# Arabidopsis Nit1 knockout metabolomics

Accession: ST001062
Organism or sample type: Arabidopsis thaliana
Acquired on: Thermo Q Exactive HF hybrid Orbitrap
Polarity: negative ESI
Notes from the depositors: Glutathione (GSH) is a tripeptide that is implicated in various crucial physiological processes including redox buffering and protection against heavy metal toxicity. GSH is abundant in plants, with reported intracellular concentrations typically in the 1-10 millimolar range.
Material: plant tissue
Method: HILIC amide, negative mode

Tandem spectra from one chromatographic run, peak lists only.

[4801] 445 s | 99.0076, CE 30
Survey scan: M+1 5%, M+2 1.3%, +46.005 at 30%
71.0126[999] 78.9646[50] 99.0075[187]

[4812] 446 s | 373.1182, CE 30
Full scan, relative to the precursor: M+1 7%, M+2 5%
61.9871[378] 129.0546[207] 178.0297[36] 193.0535[999]

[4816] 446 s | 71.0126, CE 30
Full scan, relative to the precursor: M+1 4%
53.0020[42] 55.2075[22] 65.3075[19] 71.0126[999]

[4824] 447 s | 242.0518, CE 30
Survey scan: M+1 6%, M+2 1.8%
61.9871[999]

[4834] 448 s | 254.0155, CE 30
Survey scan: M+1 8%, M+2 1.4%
61.9871[999]

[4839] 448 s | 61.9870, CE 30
61.9870[999]

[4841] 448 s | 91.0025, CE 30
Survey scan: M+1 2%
52.0219[929] 60.3092[993] 64.3736[981] 85.4658[999]

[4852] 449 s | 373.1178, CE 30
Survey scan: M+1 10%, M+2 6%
129.0546[216] 178.0297[45] 193.0536[999]

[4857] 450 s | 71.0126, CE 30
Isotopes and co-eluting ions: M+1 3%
53.0020[59] 67.7220[11] 71.0126[999]

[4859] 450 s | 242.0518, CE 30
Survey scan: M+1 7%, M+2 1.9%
61.9871[999]

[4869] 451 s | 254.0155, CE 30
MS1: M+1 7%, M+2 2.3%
61.9871[999]

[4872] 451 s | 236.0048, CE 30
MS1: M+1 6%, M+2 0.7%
61.9871[999] 142.9977[99]

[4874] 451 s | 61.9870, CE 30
61.9870[999]

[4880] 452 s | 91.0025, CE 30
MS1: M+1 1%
67.4864[997] 75.5115[877] 77.2745[999] 79.0664[955]

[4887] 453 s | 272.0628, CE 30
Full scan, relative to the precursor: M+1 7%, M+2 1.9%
61.9871[999]

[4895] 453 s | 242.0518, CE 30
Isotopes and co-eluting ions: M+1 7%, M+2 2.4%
61.9871[999]

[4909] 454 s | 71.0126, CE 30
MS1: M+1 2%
52.1780[19] 53.0020[69] 61.9487[17] 63.5162[15] 68.9972[26] 71.0126[999]

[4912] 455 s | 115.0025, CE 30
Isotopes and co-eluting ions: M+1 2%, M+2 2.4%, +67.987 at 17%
59.0126[130] 71.0125[174] 87.0076[999]

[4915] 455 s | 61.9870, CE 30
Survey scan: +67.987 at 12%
61.9871[999]

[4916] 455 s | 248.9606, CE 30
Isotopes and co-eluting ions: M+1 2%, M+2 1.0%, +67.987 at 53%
112.9845[999]

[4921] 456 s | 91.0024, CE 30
50.8664[957] 62.1461[999] 71.2818[962]

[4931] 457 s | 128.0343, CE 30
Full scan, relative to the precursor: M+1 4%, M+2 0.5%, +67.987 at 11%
82.0284[30] 128.0343[999]

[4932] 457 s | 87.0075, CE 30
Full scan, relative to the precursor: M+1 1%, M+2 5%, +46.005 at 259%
59.0126[30] 72.9918[120] 75.5670[17] 80.5871[16] 87.0075[999]

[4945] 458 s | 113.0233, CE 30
69.1797[261] 78.7159[195] 84.9896[286] 85.0284[999] 99.5889[252] 100.1127[257]

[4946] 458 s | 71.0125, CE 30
63.4971[18] 71.0126[999]

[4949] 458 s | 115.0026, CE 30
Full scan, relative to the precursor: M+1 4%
59.0125[129] 71.0126[690] 87.0076[999] 115.0026[117]

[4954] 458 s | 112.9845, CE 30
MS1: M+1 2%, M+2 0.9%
61.1269[260] 76.1356[205] 79.3205[200] 82.4621[243] 85.0281[999] 106.7860[215]

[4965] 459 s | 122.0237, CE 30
78.0336[105] 82.7636[57] 88.3617[54] 88.3848[53] 111.4804[60] 122.0235[999]

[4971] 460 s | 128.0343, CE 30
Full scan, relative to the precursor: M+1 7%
82.0288[12] 128.0343[999]

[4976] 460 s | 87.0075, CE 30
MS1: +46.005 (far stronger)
59.0126[73] 59.0870[17] 72.9917[115] 87.0075[999]

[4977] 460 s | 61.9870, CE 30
61.9870[999]

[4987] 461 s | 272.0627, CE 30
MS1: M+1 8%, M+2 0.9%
61.9871[999]

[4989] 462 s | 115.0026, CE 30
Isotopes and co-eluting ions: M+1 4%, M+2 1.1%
71.0126[999] 87.0076[94] 115.0026[120]

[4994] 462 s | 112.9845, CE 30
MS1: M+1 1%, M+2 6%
57.0333[134] 75.0426[108] 85.0283[999] 98.1372[113]

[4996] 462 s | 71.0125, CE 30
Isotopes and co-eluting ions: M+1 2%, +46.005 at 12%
50.5085[41] 54.5703[41] 66.5757[44] 71.0126[999]

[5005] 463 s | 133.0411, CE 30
71.0126[556] 72.9918[110] 89.0234[88] 115.0026[999]

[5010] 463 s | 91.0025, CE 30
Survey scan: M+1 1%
74.2591[999]

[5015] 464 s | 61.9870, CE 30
61.9870[999]

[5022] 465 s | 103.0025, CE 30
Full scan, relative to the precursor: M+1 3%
55.1242[40] 59.0126[999] 65.2047[46] 69.4075[42]

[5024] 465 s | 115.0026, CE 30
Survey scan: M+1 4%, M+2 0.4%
71.0126[999] 115.0028[120]

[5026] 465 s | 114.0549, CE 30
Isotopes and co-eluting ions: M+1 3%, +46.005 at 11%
54.2513[26] 54.8501[25] 56.5725[24] 64.6669[27] 65.5850[27] 71.5059[27] 91.2264[24] 98.3613[29] 100.6686[28] 109.4048[29] 110.0639[27] 114.0549[999]

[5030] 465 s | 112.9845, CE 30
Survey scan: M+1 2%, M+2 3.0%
50.5387[238] 54.6457[226] 71.7292[219] 73.9722[249] 84.9897[281] 85.0286[999] 98.5420[247]

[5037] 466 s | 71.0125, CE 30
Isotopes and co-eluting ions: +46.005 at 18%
50.6797[63] 71.0126[999]

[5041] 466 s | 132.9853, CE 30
71.0126[580] 72.9919[129] 89.0232[73] 115.0026[999]

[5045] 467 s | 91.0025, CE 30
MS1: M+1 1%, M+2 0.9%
63.6652[926] 75.6738[999]

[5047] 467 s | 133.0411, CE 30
71.0126[571] 72.9919[114] 89.0234[79] 115.0026[999]

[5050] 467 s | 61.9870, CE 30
61.9871[999]

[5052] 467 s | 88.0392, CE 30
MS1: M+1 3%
82.6931[15] 88.0392[999]

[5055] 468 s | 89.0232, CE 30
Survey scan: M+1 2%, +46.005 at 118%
59.0127[112] 71.0128[74] 86.2177[71] 89.0233[999]

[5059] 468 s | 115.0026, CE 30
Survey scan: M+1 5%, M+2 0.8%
71.0126[999] 115.0028[128]

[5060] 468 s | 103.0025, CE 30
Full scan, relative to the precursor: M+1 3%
59.0126[999] 74.0726[51] 79.2063[61] 103.0031[61]
